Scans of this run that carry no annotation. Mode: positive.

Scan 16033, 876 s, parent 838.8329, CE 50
#M/Z	RA
110.0714	1000
120.0809	461
129.1028	298
250.7276	261

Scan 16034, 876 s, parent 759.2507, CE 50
#M/Z	RA
511.0775	1000

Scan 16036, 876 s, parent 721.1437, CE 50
#M/Z	RA
402.5177	776
414.7192	702
418.8535	740
429.6510	686
430.2569	728
442.0731	898
444.1690	668
445.6456	817
481.3016	644
494.2886	698
542.1497	813
553.3036	1000
555.9899	822
609.5654	884
654.3781	823
701.8051	710
710.0361	758

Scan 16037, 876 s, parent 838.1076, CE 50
#M/Z	RA
110.0712	1000
217.7463	604
340.0892	648
484.4673	695

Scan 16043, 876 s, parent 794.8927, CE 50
#M/Z	RA
90.7588	791
110.0715	1000
148.6788	690
174.5511	856
228.4370	825

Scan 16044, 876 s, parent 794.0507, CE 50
#M/Z	RA
110.0713	1000
192.7812	593
208.8120	542
228.1670	567
230.8461	591

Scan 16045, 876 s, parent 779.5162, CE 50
#M/Z	RA
444.6788	648
465.1190	632
473.0921	699
474.9431	761
510.2242	785
530.5922	733
551.5334	624
563.1137	705
577.3309	1000
597.1929	681
630.9711	695
668.6957	653
683.6774	792
693.0201	706
746.7433	656
763.2930	840

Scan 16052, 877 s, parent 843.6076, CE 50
#M/Z	RA
428.7692	666
654.3553	1000
767.4441	835
778.2021	665

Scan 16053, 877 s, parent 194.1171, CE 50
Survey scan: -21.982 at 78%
#M/Z	RA
58.0651	186
107.0493	220
135.0440	1000
194.1184	525

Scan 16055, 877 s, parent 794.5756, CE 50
#M/Z	RA
110.0713	1000
114.1765	550
120.5577	532
149.6741	540
228.4310	667
466.5946	602

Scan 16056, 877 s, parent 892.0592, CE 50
#M/Z	RA
637.3418	1000
661.6631	866

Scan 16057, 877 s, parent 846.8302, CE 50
#M/Z	RA
421.5230	1000

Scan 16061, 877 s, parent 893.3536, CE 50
#M/Z	RA
402.2367	666
445.2089	763
637.3388	889
654.3578	1000

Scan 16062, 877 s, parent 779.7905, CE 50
#M/Z	RA
399.9981	746
405.1597	773
427.2659	815
433.1418	1000
472.6458	927
535.0443	749
626.0330	987
666.2192	727
745.0248	904
750.9464	708

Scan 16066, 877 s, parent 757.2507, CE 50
#M/Z	RA
700.1288	978
714.5838	1000

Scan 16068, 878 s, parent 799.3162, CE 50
#M/Z	RA
536.7060	1000
744.8303	904

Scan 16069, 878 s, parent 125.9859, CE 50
#M/Z	RA
40.5599	478
42.1823	524
42.7511	489
46.4304	523
73.9602	526
94.2176	503
108.0447	1000

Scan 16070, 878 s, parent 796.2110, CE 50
#M/Z	RA
84.0808	356
110.0715	1000
212.0398	262
324.8648	331
687.9448	334

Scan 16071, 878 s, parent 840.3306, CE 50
#M/Z	RA
110.0710	1000
120.0815	267
624.9520	208
728.4993	222

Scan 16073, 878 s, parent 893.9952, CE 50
#M/Z	RA
110.0712	1000
120.0813	269
129.1023	259
171.0441	140

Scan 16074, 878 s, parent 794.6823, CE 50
#M/Z	RA
136.1467	888
260.2807	845
351.6750	805
395.8628	942
425.7124	857
482.0020	868
727.4613	1000

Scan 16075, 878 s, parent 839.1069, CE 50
#M/Z	RA
101.7636	522
105.2117	539
107.9370	582
116.1298	534
138.2936	540
228.4169	1000

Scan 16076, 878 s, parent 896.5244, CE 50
#M/Z	RA
1095.8169	822
4989.1992	1000

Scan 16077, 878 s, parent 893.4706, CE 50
#M/Z	RA
110.0712	1000
120.0809	289
129.1021	296
344.2643	125

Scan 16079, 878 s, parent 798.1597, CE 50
#M/Z	RA
798.1177	1000
1123.2108	661

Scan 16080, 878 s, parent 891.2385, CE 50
#M/Z	RA
490.5046	1000

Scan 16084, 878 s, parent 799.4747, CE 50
#M/Z	RA
468.7526	985
496.6827	981
519.8652	988
590.7954	1000

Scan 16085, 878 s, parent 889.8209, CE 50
#M/Z	RA
110.0711	1000
120.0805	407
129.1025	422
175.4091	190
236.5316	231

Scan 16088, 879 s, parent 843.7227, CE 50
#M/Z	RA
413.8731	861
450.0672	896
452.8162	973
489.4760	741
566.0969	868
631.8761	808
643.9250	773
704.4998	941
743.6487	883
788.3540	785
793.7490	774
812.3396	948
829.6400	1000

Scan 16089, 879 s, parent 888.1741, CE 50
#M/Z	RA
101.4183	764
820.5031	1000
875.5663	859

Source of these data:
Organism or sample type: Homo sapiens (uninfected)
Instrument: Thermo Orbitrap Exploris 240
Dose: 41 µM
Health: uninfected
Time: 8 h
Material: red blood cells
Sample: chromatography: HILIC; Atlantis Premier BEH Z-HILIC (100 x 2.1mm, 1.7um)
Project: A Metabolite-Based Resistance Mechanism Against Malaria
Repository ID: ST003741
